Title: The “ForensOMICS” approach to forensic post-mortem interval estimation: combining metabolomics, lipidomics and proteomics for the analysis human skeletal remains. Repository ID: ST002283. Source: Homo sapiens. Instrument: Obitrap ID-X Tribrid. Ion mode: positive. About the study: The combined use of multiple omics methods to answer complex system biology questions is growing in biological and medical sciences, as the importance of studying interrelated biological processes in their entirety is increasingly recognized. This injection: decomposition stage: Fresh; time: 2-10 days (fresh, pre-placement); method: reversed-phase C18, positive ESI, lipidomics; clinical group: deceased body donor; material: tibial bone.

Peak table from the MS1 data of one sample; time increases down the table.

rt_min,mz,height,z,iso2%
10.27,607.7634,3.3e5,-,-
10.27,470.3504,2.8e5,-,-
10.27,554.4621,2.6e5,-,-
10.27,1012.8513,2.6e5,-,-
10.27,436.3998,2.5e5,-,-
10.27,524.4519,2.4e5,-,-
10.29,835.6197,2.4e5,-,-
10.30,943.7319,5.4e5,1,-
10.30,519.3767,3.6e5,-,-
10.30,713.0090,2.7e5,-,-
10.30,528.4370,2.7e5,-,-
10.30,970.7536,2.5e5,-,-
10.30,598.4181,2.5e5,-,-
10.30,876.7632,1.4e6,1,-
10.30,869.7202,1.3e6,1,-
10.30,917.7177,1.1e6,-,-
10.30,464.3733,4.5e5,1,-
10.30,843.7058,4.4e5,1,-
10.30,865.6877,3.6e5,-,-
10.30,524.7084,3.6e5,-,-
10.30,850.7470,3.5e5,1,-
10.30,614.6228,3.5e5,-,-
10.30,978.8278,3.3e5,-,-
10.30,549.0621,3.1e5,-,-
10.30,951.8022,3.1e5,1,-
10.30,593.0879,3.0e5,-,-
10.30,1018.8601,2.6e5,-,-
10.30,469.3609,2.4e5,-,-
10.30,758.6435,2.4e5,-,-
10.31,891.7026,9.0e5,1,-
10.31,904.7939,8.4e5,1,-
10.31,930.8126,6.0e5,-,-
10.32,945.7465,3.2e5,1,-
10.32,568.7342,3.1e5,-,-
10.33,903.7828,7.7e5,-,-
10.33,918.7212,4.9e5,-,-
10.34,931.8155,4.4e5,-,-
10.34,911.8040,2.4e5,-,-
10.35,885.7140,7.0e5,-,-
10.37,910.7949,1.0e6,-,-
10.37,928.7064,3.9e5,-,-
10.37,663.5703,3.4e5,-,-
10.37,710.6430,2.9e5,-,-
10.39,902.7792,1.2e6,-,-
10.39,698.6076,7.4e5,-,-
10.39,638.6442,4.6e5,-,-
10.39,788.6757,3.2e5,-,-
10.39,999.8308,3.0e5,-,-
10.39,973.8204,2.7e5,-,-
10.39,680.5972,5.0e5,1,-
10.41,676.6595,1.3e6,1,-
10.41,760.6453,6.7e5,1,-
10.41,608.6332,5.0e5,-,-
10.41,660.6642,3.7e5,-,-
10.41,1003.8637,2.9e5,1,-
10.42,927.7037,6.6e5,-,-
10.42,898.7548,3.8e5,-,-
10.42,616.9590,2.8e5,-,-
10.43,835.5846,1.4e6,-,-
10.43,992.7436,9.6e5,-,-
10.43,948.8200,9.5e5,-,-
10.43,732.6169,9.4e5,1,-
10.43,684.6135,9.1e5,1,-
10.43,601.4706,8.6e5,-,-
10.43,974.8355,8.0e5,1,-
10.43,953.7188,6.8e5,1,-
10.43,469.3928,6.6e5,-,-
10.43,738.6565,6.1e5,1,-
10.43,711.6353,5.6e5,-,-
10.43,923.6366,5.0e5,-,-
10.43,946.1515,5.0e5,-,-
10.43,658.6495,4.3e5,-,-
10.43,626.6077,4.3e5,2,-
10.43,497.4242,4.2e5,-,-
10.43,761.5457,4.0e5,-,-
10.43,872.7376,3.8e5,-,-
10.43,965.7161,3.6e5,-,-
10.43,438.3426,3.5e5,-,-
10.43,1022.8915,3.3e5,-,-
10.43,453.3982,3.0e5,-,-
10.43,839.7502,2.9e5,-,-
10.43,642.4784,2.9e5,-,-
10.43,977.8492,2.9e5,-,-
10.43,867.7813,2.8e5,-,-
10.43,1009.7421,2.7e5,-,-
10.43,656.5294,2.6e5,-,-
10.43,804.6038,2.6e5,-,-
10.43,921.6920,2.4e5,-,-
10.44,671.5757,1.4e6,1,-
10.44,901.6243,6.1e5,1,-
10.44,793.0639,5.6e5,-,-
10.44,609.6367,2.8e5,-,-
10.44,541.4138,2.7e5,-,-
10.45,922.3089,1.1e6,1,21
10.45,920.3095,1.0e6,-,-
10.45,921.3106,9.4e5,-,-
10.45,1010.8387,6.1e5,-,-
10.45,721.5767,6.0e5,1,-
10.46,695.7017,1.4e6,1,-
10.46,706.6126,9.7e5,1,-
